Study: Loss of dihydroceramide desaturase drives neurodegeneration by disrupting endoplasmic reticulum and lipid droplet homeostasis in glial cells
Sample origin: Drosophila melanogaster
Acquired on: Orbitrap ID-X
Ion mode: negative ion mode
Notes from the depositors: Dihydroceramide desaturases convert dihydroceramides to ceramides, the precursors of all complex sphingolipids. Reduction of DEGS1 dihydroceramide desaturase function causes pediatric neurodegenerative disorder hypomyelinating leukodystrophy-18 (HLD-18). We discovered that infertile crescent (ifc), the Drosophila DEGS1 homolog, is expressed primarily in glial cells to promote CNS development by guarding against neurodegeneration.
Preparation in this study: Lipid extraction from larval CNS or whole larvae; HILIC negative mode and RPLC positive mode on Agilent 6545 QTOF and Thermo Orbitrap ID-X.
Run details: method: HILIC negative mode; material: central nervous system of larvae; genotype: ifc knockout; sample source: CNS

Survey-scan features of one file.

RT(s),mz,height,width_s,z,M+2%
796,129.056,3.2e3,21,-,-
796,98.967,2.6e3,13,-,-
796,105.046,2.4e3,10,-,-
796,162.031,2.4e3,31,-,-
798,74.993,4.8e3,12,-,-
798,102.020,4.4e3,45,-,-
798,176.961,3.9e3,95,-,-
798,100.040,3.8e3,41,-,-
798,111.056,3.7e3,15,-,-
798,94.030,3.1e3,13,-,-
798,136.040,2.9e3,12,-,-
798,147.030,2.2e3,48,-,-
800,99.019,8.6e3,75,-,-
800,125.899,4.8e3,31,-,-
800,110.025,3.0e3,8,-,-
800,127.051,2.8e3,8,-,-
800,158.036,2.8e3,13,-,-
800,116.934,2.7e3,29,-,-
800,157.949,2.4e3,29,-,-
800,187.098,1.9e3,80,-,-
801,137.036,3.5e3,12,-,-
801,103.015,2.9e3,29,-,-
801,123.056,2.8e3,35,-,-
801,157.087,1.9e3,12,-,-
803,94.980,4.6e3,12,-,-
803,96.009,3.7e3,25,-,-
803,171.103,2.8e3,21,-,-
803,142.041,2.7e3,19,-,-
803,158.950,2.2e3,23,-,-
803,81.046,2.2e3,29,-,-
803,150.989,2.1e3,17,-,-
803,153.030,1.9e3,15,-,-
805,117.019,4.1e3,29,-,-
805,133.041,3.9e3,29,-,-
805,141.030,3.5e3,21,-,-
805,122.025,2.5e3,21,-,-
805,194.869,2.4e3,46,-,-
805,184.051,2.0e3,37,-,-
807,93.019,5.6e3,27,-,-
807,136.040,3.4e3,17,-,-
807,120.057,2.8e3,15,-,-
807,115.051,2.3e3,10,-,-
807,131.035,2.2e3,48,-,-
809,91.030,2.1e4,15,-,-
809,68.014,1.5e4,39,-,-
809,111.020,5.8e3,149,-,-
809,164.072,4.2e3,17,-,-
809,116.025,3.8e3,35,-,-
809,129.019,3.2e3,19,-,-
809,105.046,2.9e3,19,-,-
809,154.942,2.8e3,21,-,-
809,144.057,2.5e3,13,-,-
809,187.097,2.4e3,25,-,-
811,138.031,5.0e3,33,-,-
811,102.056,3.9e3,13,-,-
811,171.068,3.9e3,74,-,-
811,118.041,3.8e3,33,-,-
811,87.045,3.3e3,21,-,-
811,191.020,2.5e3,21,-,-
811,113.024,2.3e3,19,-,-
811,156.057,2.0e3,72,-,-
811,94.001,1.9e3,45,-,-
811,134.036,1.8e3,23,-,-
813,159.031,3.9e3,25,-,-
813,166.957,3.9e3,13,-,-
813,125.036,3.7e3,13,-,-
813,111.056,3.4e3,12,-,-
813,129.056,3.3e3,15,-,-
813,142.041,3.3e3,8,-,-
813,85.029,3.1e3,23,-,-
813,115.040,2.8e3,25,-,-
813,108.020,2.5e3,10,-,-
813,416.854,2.5e3,39,-,-
813,160.025,2.2e3,43,-,-
813,135.056,2.0e3,33,-,-
813,135.945,2.0e3,23,-,-
815,88.004,4.6e3,68,-,-
815,155.046,3.0e3,19,-,-
815,150.989,2.6e3,8,-,-
815,143.108,2.0e3,25,-,-
815,67.030,1.9e3,37,-,-
817,136.051,3.9e3,54,-,-
817,86.025,3.0e3,15,-,-
819,142.051,5.1e3,20,-,-
819,112.004,3.5e3,16,-,-
819,113.024,2.2e3,16,-,-
819,122.025,2.1e3,12,-,-
819,115.076,1.8e3,37,-,-
821,157.052,1.0e4,58,1,-
821,148.040,8.6e3,52,-,-
821,102.056,3.9e3,10,-,-
821,110.025,3.6e3,21,-,-
821,87.045,3.4e3,10,-,-
821,112.040,3.0e3,29,-,-
821,139.051,3.0e3,52,-,-
821,93.035,2.8e3,18,-,-
821,120.057,2.7e3,14,-,-
821,108.020,2.5e3,8,-,-
821,158.036,2.5e3,21,-,-
821,144.057,2.5e3,43,-,-
821,158.950,2.4e3,14,-,-
821,115.051,2.3e3,16,-,-
821,127.897,2.1e3,23,-,-
821,151.051,2.1e3,48,-,-
823,117.019,3.8e3,23,-,-
823,283.259,3.2e3,31,-,-
823,98.967,3.1e3,10,-,-
823,125.024,2.2e3,10,-,-
825,150.989,2.2e3,8,-,-
825,157.087,2.2e3,54,-,-
825,327.840,2.0e3,52,-,-
825,148.061,1.8e3,20,-,-
826,91.030,2.0e4,18,-,-
826,94.993,1.3e4,33,-,-
826,116.927,1.0e4,8,-,-
826,157.123,4.3e3,43,-,-
826,124.040,4.3e3,12,-,-
826,125.035,3.4e3,16,-,-
826,141.030,3.2e3,16,-,-
826,148.052,3.2e3,47,-,-
826,171.103,2.9e3,14,-,-
826,107.050,2.5e3,23,-,-
826,162.031,2.4e3,21,-,-
826,122.036,2.2e3,33,-,-
826,165.030,2.1e3,81,-,-
826,143.108,1.8e3,16,-,-
829,96.977,3.4e3,46,-,-
829,87.045,3.2e3,16,-,-
829,191.020,3.1e3,18,-,-
829,158.950,2.6e3,31,-,-
829,146.025,2.1e3,25,-,-
831,74.994,5.3e3,66,-,-
831,111.056,4.1e3,16,-,-
831,76.970,3.8e3,14,-,-
831,108.020,3.7e3,25,-,-
831,129.019,3.2e3,18,-,-
831,166.957,3.1e3,62,-,-
831,129.056,3.1e3,20,-,-
831,94.030,3.1e3,21,-,-
831,103.015,2.8e3,18,-,-
831,157.949,2.7e3,64,-,-
831,88.988,2.6e3,20,-,-
831,142.041,2.4e3,16,-,-
833,130.087,2.3e4,89,-,-
833,93.019,6.1e3,20,-,-
833,98.024,4.4e3,19,-,-
833,130.051,4.2e3,20,-,-
833,124.040,3.9e3,10,-,-
833,107.050,3.0e3,10,-,-
833,143.035,2.5e3,25,-,-
833,154.026,2.4e3,50,-,-
833,110.036,1.9e3,62,-,-
833,96.045,1.8e3,37,-,-
834,162.982,3.4e3,12,-,-
834,85.029,3.3e3,35,-,-
834,115.051,2.8e3,35,-,-
836,96.960,5.5e3,99,-,-
836,78.959,4.6e3,23,-,-
836,123.056,3.0e3,37,-,-
836,76.970,2.9e3,10,-,-
836,93.035,2.4e3,17,-,-
836,144.020,2.0e3,14,-,-
836,81.046,1.9e3,21,-,-
836,122.036,1.9e3,25,-,-
838,94.980,3.9e3,10,-,-
838,112.004,3.6e3,15,-,-
838,141.030,3.1e3,14,-,-
838,98.967,3.0e3,17,-,-
838,112.040,2.9e3,10,-,-
840,98.025,2.4e4,18,-,-
840,142.051,6.2e3,15,-,-
840,171.103,3.8e3,60,-,-
840,96.009,3.4e3,19,-,-
840,127.051,3.2e3,15,-,-
840,120.057,3.0e3,33,-,-
840,122.025,2.9e3,33,-,-
840,191.020,2.9e3,27,-,-
840,125.024,2.3e3,21,-,-
840,131.036,1.9e3,27,-,-
840,153.030,1.9e3,48,-,-
840,143.071,1.9e3,27,-,-
840,72.993,1.8e3,15,-,-
842,548.868,5.5e3,114,-,-
842,216.922,3.2e3,12,-,-
842,155.046,2.8e3,39,-,-
842,236.919,2.3e3,23,-,-
842,200.953,2.1e3,41,-,-
842,252.896,1.9e3,104,-,-
842,151.051,1.8e3,25,-,-
844,94.993,1.9e4,17,-,-
844,93.019,5.0e3,14,-,-
844,100.040,4.5e3,35,-,-
844,78.959,4.4e3,10,-,-
844,125.036,3.4e3,27,-,-
844,394.873,3.4e3,15,-,-
844,107.050,2.7e3,21,-,-
844,103.015,2.6e3,10,-,-
844,105.046,2.5e3,27,-,-
844,116.959,1.9e3,19,-,-
846,112.040,2.9e3,17,-,-
846,215.937,2.5e3,97,-,-
846,150.056,2.2e3,97,-,-
846,127.897,2.0e3,25,-,-
846,108.045,2.0e3,41,-,-
846,594.807,1.8e3,46,-,-
848,112.004,4.0e3,35,-,-
848,107.025,4.0e3,25,-,-
848,117.019,3.9e3,12,-,-
848,175.960,3.4e3,62,-,-
848,118.041,3.4e3,43,-,-
848,98.967,3.3e3,33,-,-
848,87.045,3.2e3,17,-,-
848,129.019,3.0e3,54,-,-
848,118.009,2.5e3,27,-,-
848,88.988,2.2e3,23,-,-
848,160.025,2.0e3,33,-,-
848,187.098,2.0e3,54,-,-
850,68.014,1.5e4,31,-,-
850,127.051,3.0e3,17,-,-
850,115.040,2.8e3,8,-,-
850,141.030,2.7e3,12,-,-
850,138.935,1.9e3,21,-,-
850,143.071,1.9e3,37,-,-
852,99.019,8.2e3,16,-,-
852,74.994,6.2e3,19,-,-
852,216.922,3.2e3,16,-,-
852,129.055,3.1e3,16,-,-
852,150.989,2.5e3,45,-,-
852,120.972,2.1e3,16,-,-
852,146.025,1.9e3,29,-,-
854,142.051,5.8e3,37,-,-
854,157.123,4.6e3,14,-,-
854,130.051,4.1e3,15,-,-
854,164.072,4.0e3,33,-,-
854,94.030,3.3e3,19,-,-
854,396.861,3.1e3,110,-,-
854,139.051,2.5e3,17,-,-
854,199.170,2.4e3,58,-,-
854,234.932,2.2e3,50,-,-
854,158.082,2.2e3,70,-,-
854,125.024,2.1e3,14,-,-
854,283.259,2.1e3,8,-,-
854,144.020,2.0e3,10,-,-
856,76.970,4.0e3,12,-,-
856,99.045,1.9e3,87,-,-
856,133.052,1.8e3,41,-,-
858,110.025,3.0e3,12,-,-
858,115.040,2.9e3,10,-,-
858,132.057,2.2e3,14,-,-
858,147.030,2.0e3,21,-,-
860,112.984,4.9e3,27,-,-
860,78.959,4.8e3,19,-,-
860,96.977,3.1e3,56,-,-
860,143.035,2.9e3,72,-,-
862,94.980,2.3e4,77,-,-
862,89.024,1.8e4,468,-,-
862,90.971,1.6e4,199,-,-
862,99.019,8.8e3,54,-,-
862,125.900,4.0e3,45,-,-
862,112.040,3.5e3,15,-,-
862,93.035,2.4e3,19,-,-
862,122.036,2.2e3,15,-,-
862,113.024,2.2e3,43,-,-
862,151.051,2.1e3,25,-,-
862,134.061,1.9e3,50,-,-
862,81.046,1.9e3,21,-,-
863,93.019,6.3e3,21,-,-
863,97.040,6.1e3,15,-,-
863,138.031,4.4e3,23,-,-
863,111.056,4.2e3,19,-,-
863,96.009,3.6e3,23,-,-
863,171.067,3.2e3,23,-,-
863,87.045,3.1e3,10,-,-
863,127.051,3.0e3,15,-,-
863,107.050,2.9e3,10,-,-
865,283.259,2.1e3,41,-,-
865,136.077,1.9e3,135,-,-
867,74.994,6.7e3,45,-,-
867,132.020,5.3e3,27,-,-
867,102.020,3.9e3,10,-,-
867,114.936,3.8e3,15,-,-
867,133.041,3.4e3,19,-,-
867,139.051,3.0e3,15,-,-
867,123.056,2.9e3,12,-,-
867,110.025,2.9e3,12,-,-
867,142.041,2.2e3,31,-,-
867,144.066,2.0e3,37,-,-
867,572.825,1.8e3,52,-,-
867,88.988,1.8e3,23,-,-
869,68.014,1.7e4,23,-,-
869,94.992,5.5e3,14,-,-
869,100.040,5.1e3,17,-,-
869,115.051,2.8e3,27,-,-
869,116.025,2.7e3,19,-,-
871,130.051,4.0e3,19,-,-
871,143.108,2.0e3,39,-,-
873,97.040,6.1e3,8,-,-
873,98.024,5.1e3,14,-,-
873,173.494,4.7e3,27,-,-
873,137.035,3.7e3,14,-,-
873,94.030,3.4e3,23,-,-
873,115.040,3.1e3,19,-,-
873,85.029,2.9e3,29,-,-
873,146.036,2.0e3,56,-,-
875,119.025,1.3e4,41,-,-
875,134.047,1.1e4,207,-,-
875,128.034,5.3e3,41,-,-
875,87.045,4.7e3,37,-,-
875,86.025,3.9e3,60,-,-
875,78.959,3.9e3,35,-,-
875,111.056,3.6e3,8,-,-
875,120.057,3.3e3,17,-,-
875,107.934,3.1e3,29,-,-
875,123.056,3.0e3,12,-,-
875,107.050,2.8e3,8,-,-
875,122.025,2.7e3,31,-,-
875,144.020,2.1e3,31,-,-
875,67.030,1.9e3,17,-,-
875,71.014,1.8e3,23,-,-
875,110.036,1.8e3,12,-,-
875,72.993,1.8e3,17,-,-
877,114.936,5.0e3,14,-,-
877,150.989,2.8e3,17,-,-
877,110.025,2.8e3,8,-,-
877,141.030,2.5e3,8,-,-
877,154.942,2.3e3,12,-,-
877,125.024,2.1e3,17,-,-
877,143.108,2.0e3,31,-,-
877,157.949,1.9e3,35,-,-
877,144.056,1.9e3,15,-,-
877,165.067,1.8e3,60,-,-
877,191.020,1.8e3,17,-,-
879,91.030,1.8e4,41,-,-
879,93.019,6.4e3,8,-,-
879,102.020,3.9e3,12,-,-
879,159.031,3.7e3,23,-,-
879,112.040,2.7e3,12,-,-
879,132.057,2.4e3,17,-,-
879,154.960,2.1e3,66,-,-
879,93.018,1.8e3,35,-,-
881,107.025,4.3e3,39,-,-
883,88.004,4.1e3,37,-,-
883,158.950,2.2e3,60,-,-
883,101.036,2.0e3,27,-,-
885,88.040,9.5e3,29,-,-
885,68.013,4.9e3,43,-,-
885,117.019,4.3e3,19,-,-
885,96.009,3.5e3,21,-,-
885,162.982,3.0e3,35,-,-
885,139.051,2.3e3,8,-,-
885,71.014,1.9e3,17,-,-
887,100.040,5.0e3,41,-,-
887,110.025,3.2e3,21,-,-
887,133.041,3.2e3,15,-,-
887,93.035,2.5e3,27,-,-
887,118.009,2.4e3,27,-,-
887,154.942,2.3e3,10,-,-
887,135.056,2.0e3,70,-,-
887,151.051,1.9e3,19,-,-
889,112.040,3.8e3,27,-,-
889,112.004,3.4e3,17,-,-
889,107.050,3.0e3,29,-,-
889,108.020,2.8e3,48,-,-
891,76.970,3.3e3,35,-,-
891,108.045,2.4e3,23,-,-
893,94.981,4.6e3,17,-,-
893,173.495,4.2e3,12,-,-
893,154.942,2.6e3,17,-,-
893,94.001,1.9e3,17,-,-
894,93.019,6.5e3,14,-,-
894,157.123,4.4e3,52,-,-
894,91.029,4.0e3,12,-,-
894,96.009,3.1e3,8,-,-
894,122.025,2.6e3,10,-,-
894,81.046,2.3e3,17,-,-
894,116.959,1.8e3,23,-,-
896,91.030,1.9e4,12,-,-
896,162.031,2.8e3,62,-,-
896,103.015,2.7e3,27,-,-
898,98.025,2.4e4,29,-,-
898,107.934,3.9e3,14,-,-
898,99.926,2.2e3,15,-,-
898,158.082,2.1e3,15,-,-
898,115.076,1.8e3,21,-,-
900,114.936,5.6e3,19,-,-
900,133.041,3.7e3,15,-,-
900,116.025,3.5e3,29,-,-
900,148.051,2.8e3,25,-,-
900,120.057,2.8e3,35,-,-
900,162.982,2.7e3,35,-,-
900,129.019,2.6e3,21,-,-
900,125.024,2.4e3,60,-,-
900,144.057,2.3e3,27,-,-
900,100.004,1.8e3,8,-,-
902,93.019,6.0e3,15,-,-
902,138.031,4.9e3,54,-,-
902,137.035,4.1e3,14,-,-
902,117.019,4.0e3,15,-,-
902,171.103,3.1e3,23,-,-
902,115.051,2.8e3,19,-,-
